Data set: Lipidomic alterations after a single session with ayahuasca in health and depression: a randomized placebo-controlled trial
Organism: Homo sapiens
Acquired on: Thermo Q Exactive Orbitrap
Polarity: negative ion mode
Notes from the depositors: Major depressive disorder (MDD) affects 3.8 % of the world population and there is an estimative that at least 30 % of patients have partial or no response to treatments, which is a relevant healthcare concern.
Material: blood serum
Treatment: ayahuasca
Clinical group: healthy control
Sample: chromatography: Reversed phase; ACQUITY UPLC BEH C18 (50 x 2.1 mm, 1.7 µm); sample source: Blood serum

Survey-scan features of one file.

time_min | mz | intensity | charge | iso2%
0.08 | 288.902 | 1.1e5 | - | -
0.09 | 513.165 | 1.7e5 | - | -
0.09 | 272.922 | 9.5e4 | - | -
0.10 | 208.854 | 9.8e4 | - | -
0.12 | 486.136 | 8.8e4 | - | -
0.12 | 500.152 | 8.6e4 | - | -
0.13 | 579.536 | 1.2e5 | - | -
0.14 | 465.431 | 1.1e5 | - | -
0.14 | 504.857 | 1.0e5 | - | -
0.14 | 325.311 | 1.0e5 | - | -
0.15 | 252.915 | 3.9e5 | - | -
0.15 | 216.909 | 2.0e5 | - | -
0.15 | 163.025 | 1.8e5 | - | -
0.15 | 577.127 | 1.7e5 | - | -
0.15 | 174.937 | 1.6e5 | - | -
0.15 | 262.953 | 1.2e5 | - | -
0.17 | 426.880 | 3.8e5 | 1 | -
0.17 | 340.930 | 2.9e5 | - | -
0.17 | 418.908 | 1.2e5 | - | -
0.18 | 191.020 | 2.4e5 | - | -
0.18 | 303.145 | 1.0e5 | - | -
0.19 | 127.897 | 1.1e5 | - | -
0.19 | 117.019 | 9.6e4 | - | -
0.19 | 225.796 | 8.9e4 | - | -
0.20 | 312.731 | 1.1e5 | - | -
0.20 | 211.938 | 1.1e5 | - | -
0.21 | 113.061 | 9.0e4 | - | -
0.21 | 364.985 | 8.6e4 | - | -
0.23 | 214.833 | 1.6e5 | - | -
0.23 | 286.925 | 1.1e5 | - | -
0.23 | 412.841 | 9.8e4 | - | -
0.23 | 311.295 | 9.3e4 | - | -
0.24 | 240.059 | 9.3e4 | - | -
0.24 | 564.995 | 8.9e4 | - | -
0.25 | 125.900 | 3.1e5 | - | -
0.25 | 286.929 | 1.5e5 | - | -
0.25 | 221.801 | 1.2e5 | - | -
0.25 | 212.835 | 1.2e5 | - | -
0.25 | 312.907 | 1.1e5 | - | -
0.25 | 116.934 | 9.9e4 | - | -
0.25 | 147.947 | 8.8e4 | - | -
0.26 | 334.863 | 1.2e5 | - | -
0.26 | 232.937 | 1.1e5 | - | -
0.26 | 388.879 | 1.0e5 | - | -
0.27 | 288.916 | 4.3e5 | 1 | -
0.29 | 272.895 | 1.1e5 | - | -
0.29 | 276.969 | 9.4e4 | - | -
0.30 | 445.863 | 2.7e5 | - | -
0.30 | 210.939 | 2.2e5 | - | -
0.30 | 203.093 | 9.4e4 | - | -
0.31 | 172.950 | 1.1e5 | - | -
0.32 | 520.844 | 5.0e5 | 1 | 55
0.32 | 379.055 | 1.0e5 | - | -
0.34 | 446.861 | 2.1e5 | - | -
0.34 | 370.923 | 1.0e5 | - | -
0.35 | 330.956 | 3.8e5 | - | -
0.35 | 360.948 | 1.5e5 | - | -
0.36 | 492.849 | 1.6e5 | - | -
0.36 | 598.821 | 1.4e5 | - | -
0.37 | 414.871 | 3.8e5 | 1 | -
0.37 | 600.818 | 1.0e5 | - | -
0.38 | 426.853 | 3.3e5 | - | -
0.38 | 490.851 | 2.4e5 | - | -
0.38 | 237.950 | 2.3e5 | - | -
0.38 | 574.803 | 9.4e4 | - | -
0.39 | 550.769 | 3.1e5 | - | -
0.39 | 236.953 | 2.9e5 | 1 | -
0.39 | 572.805 | 2.2e5 | - | -
0.39 | 568.828 | 1.1e5 | - | -
0.39 | 504.831 | 9.7e4 | - | -
0.39 | 310.957 | 9.2e4 | - | -
0.41 | 413.874 | 2.0e5 | - | -
0.41 | 275.971 | 1.1e5 | - | -
0.41 | 350.850 | 9.1e4 | - | -
0.42 | 406.936 | 3.0e5 | - | -
0.42 | 610.790 | 1.1e5 | - | -
0.43 | 432.988 | 1.2e5 | - | -
0.44 | 376.944 | 2.1e5 | - | -
0.44 | 688.713 | 1.5e5 | 1 | -
0.44 | 315.935 | 1.0e5 | - | -
0.46 | 519.240 | 1.1e5 | - | -
0.47 | 394.863 | 1.2e5 | - | -
0.48 | 393.904 | 4.4e5 | - | -
0.48 | 628.747 | 3.2e5 | - | -
0.48 | 494.828 | 1.5e5 | - | -
0.48 | 630.744 | 1.4e5 | - | -
0.48 | 452.873 | 1.2e5 | - | -
0.48 | 550.860 | 1.1e5 | - | -
0.48 | 296.920 | 1.1e5 | - | -
0.48 | 470.828 | 9.9e4 | - | -
0.49 | 434.861 | 5.3e5 | 1 | -
0.49 | 295.920 | 5.1e5 | - | -
0.49 | 188.898 | 2.0e5 | - | -
0.49 | 766.691 | 1.2e5 | - | -
0.49 | 378.941 | 9.4e4 | - | -
0.51 | 625.840 | 1.1e5 | - | -
0.51 | 298.966 | 8.5e4 | - | -
0.52 | 451.875 | 2.2e5 | - | -
0.52 | 375.894 | 2.1e5 | - | -
0.52 | 552.767 | 1.3e5 | - | -
0.53 | 547.863 | 2.4e5 | - | -
0.53 | 529.852 | 9.4e4 | - | -
0.53 | 453.872 | 8.5e4 | - | -
0.54 | 125.900 | 2.2e5 | - | -
0.54 | 512.839 | 2.2e5 | - | -
0.54 | 433.955 | 1.8e5 | - | -
0.54 | 190.895 | 1.4e5 | - | -
0.54 | 230.935 | 1.3e5 | - | -
0.55 | 373.898 | 5.6e5 | - | -
0.56 | 385.971 | 1.8e5 | - | -
0.56 | 172.965 | 9.9e4 | - | -
0.56 | 357.975 | 9.0e4 | - | -
0.58 | 332.884 | 1.0e5 | - | -
0.59 | 458.010 | 1.7e5 | - | -
0.59 | 452.073 | 1.2e5 | - | -
0.59 | 382.030 | 1.2e5 | - | -
0.60 | 467.305 | 1.3e5 | - | -
0.60 | 356.977 | 1.3e5 | - | -
0.61 | 376.892 | 1.0e5 | - | -
0.61 | 470.261 | 8.8e4 | - | -
0.63 | 278.001 | 5.0e5 | - | -
0.63 | 546.259 | 1.9e5 | - | -
0.63 | 489.248 | 9.3e4 | - | -
0.63 | 225.796 | 8.7e4 | - | -
0.64 | 307.993 | 4.2e5 | 1 | 12
0.64 | 209.969 | 3.4e5 | - | -
0.64 | 451.292 | 1.2e5 | - | -
0.64 | 115.921 | 1.2e5 | - | -
0.64 | 534.820 | 1.1e5 | - | -
0.64 | 218.963 | 1.1e5 | - | -
0.65 | 130.992 | 2.1e5 | - | -
0.65 | 474.854 | 1.6e5 | - | -
0.66 | 617.737 | 2.6e5 | 2 | -
0.66 | 414.887 | 2.3e5 | 1 | -
0.66 | 302.010 | 2.2e5 | - | -
0.66 | 255.961 | 1.1e5 | - | -
0.66 | 544.203 | 8.6e4 | - | -
0.68 | 238.078 | 3.9e5 | - | -
0.68 | 470.669 | 2.8e5 | - | -
0.68 | 246.075 | 1.3e5 | - | -
0.68 | 436.858 | 1.2e5 | - | -
0.68 | 205.989 | 1.2e5 | - | -
0.68 | 143.991 | 1.2e5 | - | -
0.69 | 224.062 | 4.9e5 | 2 | -
0.69 | 280.622 | 3.1e5 | 2 | -
0.69 | 279.614 | 2.1e5 | - | -
0.69 | 336.910 | 1.4e5 | - | -
0.69 | 148.970 | 1.3e5 | - | -
0.70 | 299.006 | 3.7e5 | - | -
0.70 | 141.053 | 3.1e5 | - | -
0.70 | 396.931 | 2.7e5 | - | -
0.70 | 336.964 | 1.8e5 | - | -
0.70 | 158.975 | 1.5e5 | - | -
0.70 | 254.623 | 1.3e5 | - | -
0.70 | 276.943 | 1.2e5 | - | -
0.70 | 316.926 | 1.1e5 | - | -
0.71 | 305.024 | 4.1e5 | - | -
0.71 | 141.011 | 2.6e5 | - | -
0.71 | 282.948 | 1.2e5 | - | -
0.73 | 289.909 | 5.3e5 | - | -
0.73 | 141.022 | 1.6e5 | - | -
0.73 | 503.031 | 1.3e5 | - | -
0.73 | 255.631 | 1.2e5 | - | -
0.73 | 230.917 | 9.8e4 | - | -
0.73 | 125.043 | 8.6e4 | - | -
0.74 | 282.971 | 5.3e5 | - | -
0.74 | 196.996 | 4.9e5 | - | -
0.74 | 169.834 | 4.1e5 | - | -
0.74 | 254.982 | 3.2e5 | - | -
0.74 | 297.171 | 1.8e5 | - | -
0.75 | 181.001 | 4.7e5 | - | -
0.75 | 318.832 | 3.6e5 | - | -
0.75 | 297.000 | 3.3e5 | - | -
0.75 | 197.082 | 2.9e5 | - | -
0.75 | 161.987 | 2.8e5 | - | -
0.75 | 229.072 | 2.2e5 | - | -
0.75 | 227.997 | 2.0e5 | - | -
0.75 | 213.964 | 2.0e5 | - | -
0.75 | 197.808 | 1.9e5 | - | -
0.75 | 323.021 | 1.8e5 | - | -
0.75 | 383.154 | 1.6e5 | - | -
0.75 | 229.017 | 1.6e5 | - | -
0.75 | 341.161 | 1.5e5 | - | -
0.75 | 387.166 | 1.5e5 | - | -
0.75 | 276.865 | 1.5e5 | - | -
0.75 | 246.963 | 1.3e5 | - | -
0.75 | 245.067 | 1.2e5 | - | -
0.75 | 426.054 | 1.2e5 | - | -
0.75 | 320.829 | 1.1e5 | - | -
0.75 | 259.155 | 1.1e5 | - | -
0.75 | 438.781 | 1.1e5 | - | -
0.75 | 443.243 | 1.1e5 | - | -
0.75 | 271.155 | 8.6e4 | - | -
0.76 | 194.928 | 5.1e5 | - | -
0.76 | 129.019 | 4.9e5 | - | -
0.76 | 115.004 | 4.4e5 | - | -
0.76 | 133.992 | 4.0e5 | - | -
0.76 | 165.005 | 3.8e5 | - | -
0.76 | 385.151 | 3.5e5 | - | -
0.76 | 257.103 | 3.3e5 | - | -
0.76 | 274.868 | 3.2e5 | - | -
0.76 | 174.041 | 2.9e5 | - | -
0.76 | 567.208 | 2.6e5 | - | -
0.76 | 230.997 | 2.6e5 | - | -
0.76 | 792.532 | 2.3e5 | 1 | 45
0.76 | 144.870 | 2.2e5 | - | -
0.76 | 123.045 | 2.2e5 | - | -
0.76 | 376.790 | 2.1e5 | - | -
0.76 | 460.763 | 2.1e5 | - | -
0.76 | 358.841 | 2.0e5 | - | -
0.76 | 697.271 | 2.0e5 | - | -
0.76 | 283.119 | 1.5e5 | - | -
0.76 | 252.915 | 1.5e5 | - | -
0.76 | 177.041 | 1.4e5 | - | -
0.76 | 241.145 | 1.3e5 | - | -
0.76 | 331.176 | 1.3e5 | - | -
0.76 | 373.151 | 1.1e5 | - | -
0.76 | 518.722 | 1.1e5 | - | -
0.76 | 329.152 | 1.1e5 | - | -
0.76 | 412.980 | 9.8e4 | - | -
0.76 | 313.130 | 9.8e4 | - | -
0.76 | 225.113 | 9.5e4 | - | -
0.76 | 152.986 | 9.3e4 | - | -
0.77 | 437.145 | 5.6e5 | - | -
0.77 | 132.954 | 5.4e5 | - | -
0.77 | 243.087 | 5.2e5 | - | -
0.77 | 136.892 | 5.1e5 | - | -
0.77 | 117.019 | 4.9e5 | - | -
0.77 | 188.007 | 4.8e5 | - | -
0.77 | 212.877 | 4.6e5 | - | -
0.77 | 239.092 | 4.3e5 | - | -
0.77 | 244.966 | 4.0e5 | - | -
0.77 | 260.873 | 4.0e5 | - | -
0.77 | 214.874 | 3.9e5 | - | -
0.77 | 107.050 | 3.5e5 | - | -
0.77 | 161.045 | 3.0e5 | - | -
0.77 | 243.124 | 2.6e5 | - | -
0.77 | 217.017 | 2.5e5 | - | -
0.77 | 226.018 | 2.4e5 | - | -
0.77 | 140.986 | 2.4e5 | - | -
0.77 | 287.114 | 2.3e5 | - | -
0.77 | 229.108 | 2.3e5 | - | -
0.77 | 235.061 | 2.3e5 | - | -
0.77 | 217.108 | 2.1e5 | - | -
0.77 | 241.072 | 2.1e5 | - | -
0.77 | 515.213 | 2.1e5 | - | -
0.77 | 146.867 | 2.0e5 | - | -
0.77 | 494.705 | 2.0e5 | - | -
0.77 | 238.891 | 2.0e5 | - | -
0.77 | 253.145 | 1.8e5 | - | -
0.77 | 251.981 | 1.8e5 | - | -
0.77 | 436.746 | 1.8e5 | - | -
0.77 | 296.850 | 1.8e5 | - | -
0.77 | 191.056 | 1.7e5 | - | -
0.77 | 378.788 | 1.7e5 | - | -
0.77 | 562.997 | 1.7e5 | - | -
0.77 | 194.046 | 1.7e5 | - | -
0.77 | 205.072 | 1.5e5 | - | -
0.77 | 410.732 | 1.4e5 | - | -
0.77 | 434.749 | 1.4e5 | - | -
0.77 | 246.905 | 1.4e5 | - | -
0.77 | 275.056 | 1.3e5 | - | -
0.77 | 238.853 | 1.2e5 | - | -
0.77 | 315.181 | 1.2e5 | - | -
0.77 | 275.114 | 1.2e5 | - | -
0.77 | 390.294 | 1.0e5 | - | -
0.77 | 269.140 | 1.0e5 | - | -
0.77 | 183.016 | 9.8e4 | - | -
0.77 | 303.145 | 9.2e4 | - | -
0.77 | 431.229 | 9.0e4 | - | -
0.78 | 150.887 | 5.5e5 | - | -
0.78 | 176.901 | 5.4e5 | - | -
0.78 | 245.049 | 5.2e5 | - | -
0.78 | 351.121 | 5.1e5 | - | -
0.78 | 354.013 | 4.8e5 | - | -
0.78 | 294.815 | 4.3e5 | - | -
0.78 | 192.959 | 4.2e5 | - | -
0.78 | 199.072 | 4.1e5 | - | -
0.78 | 136.863 | 3.8e5 | - | -
0.78 | 241.119 | 3.8e5 | - | -
0.78 | 292.818 | 3.7e5 | - | -
0.78 | 182.032 | 3.7e5 | - | -
0.78 | 231.087 | 3.6e5 | - | -
0.78 | 160.061 | 3.6e5 | - | -
0.78 | 167.837 | 3.6e5 | - | -
0.78 | 445.208 | 3.6e5 | - | -
0.78 | 425.053 | 3.5e5 | - | -
0.78 | 159.066 | 3.4e5 | - | -
0.78 | 481.184 | 3.4e5 | - | -
0.78 | 149.046 | 3.1e5 | - | -
0.78 | 229.054 | 3.1e5 | - | -
0.78 | 220.941 | 2.9e5 | - | -
0.78 | 259.119 | 2.9e5 | - | -
0.78 | 199.061 | 2.8e5 | - | -
0.78 | 427.050 | 2.8e5 | - | -
0.78 | 227.092 | 2.7e5 | - | -
0.78 | 273.098 | 2.6e5 | - | -
0.78 | 219.087 | 2.6e5 | - | -
0.78 | 210.842 | 2.5e5 | - | -
0.78 | 352.773 | 2.4e5 | - | -
0.78 | 171.832 | 2.3e5 | - | -
0.78 | 199.098 | 2.3e5 | - | -
0.78 | 207.012 | 2.3e5 | - | -
0.78 | 575.271 | 2.1e5 | - | -
0.78 | 229.144 | 2.0e5 | - | -
0.78 | 227.129 | 2.0e5 | - | -
0.78 | 134.061 | 2.0e5 | - | -
0.78 | 413.200 | 1.9e5 | - | -
0.78 | 289.129 | 1.9e5 | - | -
0.78 | 273.134 | 1.9e5 | - | -
0.78 | 211.097 | 1.9e5 | - | -
0.78 | 244.908 | 1.8e5 | - | -
0.78 | 259.082 | 1.8e5 | - | -
0.78 | 261.098 | 1.8e5 | - | -
0.78 | 178.898 | 1.7e5 | - | -
0.78 | 222.938 | 1.7e5 | - | -
0.78 | 317.124 | 1.7e5 | - | -
0.78 | 135.895 | 1.6e5 | - | -
0.78 | 199.007 | 1.6e5 | - | -
0.78 | 159.030 | 1.4e5 | - | -
0.78 | 233.103 | 1.4e5 | - | -
0.78 | 194.956 | 1.4e5 | - | -
0.78 | 296.812 | 1.4e5 | - | -
0.78 | 182.046 | 1.4e5 | - | -
0.78 | 231.124 | 1.4e5 | - | -
0.78 | 231.051 | 1.4e5 | - | -
0.78 | 219.051 | 1.3e5 | - | -
0.78 | 443.192 | 1.3e5 | - | -
0.78 | 213.113 | 1.3e5 | - | -
0.78 | 170.911 | 1.2e5 | - | -
0.78 | 299.114 | 1.2e5 | - | -
0.78 | 247.119 | 1.2e5 | - | -
0.78 | 408.735 | 1.2e5 | - | -
0.78 | 266.889 | 1.1e5 | - | -
0.78 | 261.134 | 1.1e5 | - | -
0.78 | 345.155 | 1.1e5 | - | -
0.78 | 167.997 | 1.1e5 | - | -
0.78 | 552.663 | 1.1e5 | - | -
0.78 | 183.066 | 1.0e5 | - | -
0.78 | 247.082 | 9.9e4 | - | -
0.80 | 268.801 | 5.5e5 | - | -
0.80 | 171.066 | 5.0e5 | - | -
0.80 | 201.077 | 4.3e5 | - | -
0.80 | 270.798 | 4.1e5 | - | -
0.80 | 181.051 | 4.1e5 | - | -
0.80 | 215.092 | 3.9e5 | - | -
0.80 | 266.804 | 3.7e5 | - | -
0.80 | 147.030 | 2.9e5 | - | -
0.80 | 257.176 | 2.2e5 | - | -
0.80 | 369.174 | 2.2e5 | - | -
0.80 | 116.035 | 2.2e5 | - | -
0.80 | 243.160 | 2.1e5 | - | -
0.80 | 215.129 | 2.1e5 | - | -
0.80 | 350.777 | 2.0e5 | - | -
0.80 | 208.845 | 1.9e5 | - | -
0.80 | 468.691 | 1.9e5 | - | -
0.80 | 281.974 | 1.9e5 | - | -
0.80 | 185.994 | 1.7e5 | - | -
0.80 | 301.129 | 1.7e5 | - | -
0.80 | 255.160 | 1.6e5 | - | -
0.80 | 127.076 | 1.6e5 | - | -
0.80 | 204.067 | 1.6e5 | - | -
0.80 | 213.077 | 1.6e5 | - | -
0.80 | 271.119 | 1.5e5 | - | -
0.80 | 354.771 | 1.5e5 | - | -
0.80 | 133.014 | 1.4e5 | - | -
0.80 | 329.161 | 1.4e5 | - | -
0.80 | 335.050 | 1.2e5 | - | -
0.80 | 412.729 | 1.2e5 | - | -
0.80 | 253.072 | 1.0e5 | - | -
0.80 | 153.092 | 9.3e4 | - | -
0.81 | 334.897 | 4.8e5 | - | -
0.81 | 178.963 | 4.2e5 | - | -
0.81 | 198.976 | 1.9e5 | - | -
0.81 | 230.916 | 1.1e5 | - | -
0.81 | 395.190 | 9.5e4 | - | -
0.82 | 270.899 | 5.2e5 | - | -
0.82 | 290.906 | 4.2e5 | - | -
0.82 | 186.114 | 4.2e5 | - | -
0.82 | 373.897 | 3.4e5 | - | -
0.82 | 424.856 | 3.3e5 | - | -
0.82 | 312.899 | 3.1e5 | - | -
0.82 | 430.835 | 2.8e5 | - | -
0.82 | 330.956 | 2.8e5 | - | -
0.82 | 137.036 | 1.9e5 | - | -
0.82 | 221.082 | 1.8e5 | - | -
0.82 | 290.883 | 1.3e5 | - | -
0.82 | 372.886 | 1.3e5 | - | -
0.82 | 229.045 | 1.2e5 | - | -
0.82 | 519.240 | 1.1e5 | - | -
0.82 | 312.920 | 9.5e4 | - | -
0.83 | 213.013 | 4.4e5 | - | -
0.83 | 185.043 | 4.1e5 | - | -
0.83 | 271.985 | 4.1e5 | - | -
0.83 | 141.011 | 3.7e5 | - | -
0.83 | 251.999 | 1.6e5 | - | -
0.83 | 127.997 | 1.3e5 | - | -
0.83 | 160.999 | 1.2e5 | - | -
0.83 | 449.098 | 9.9e4 | - | -
0.83 | 362.982 | 8.6e4 | - | -
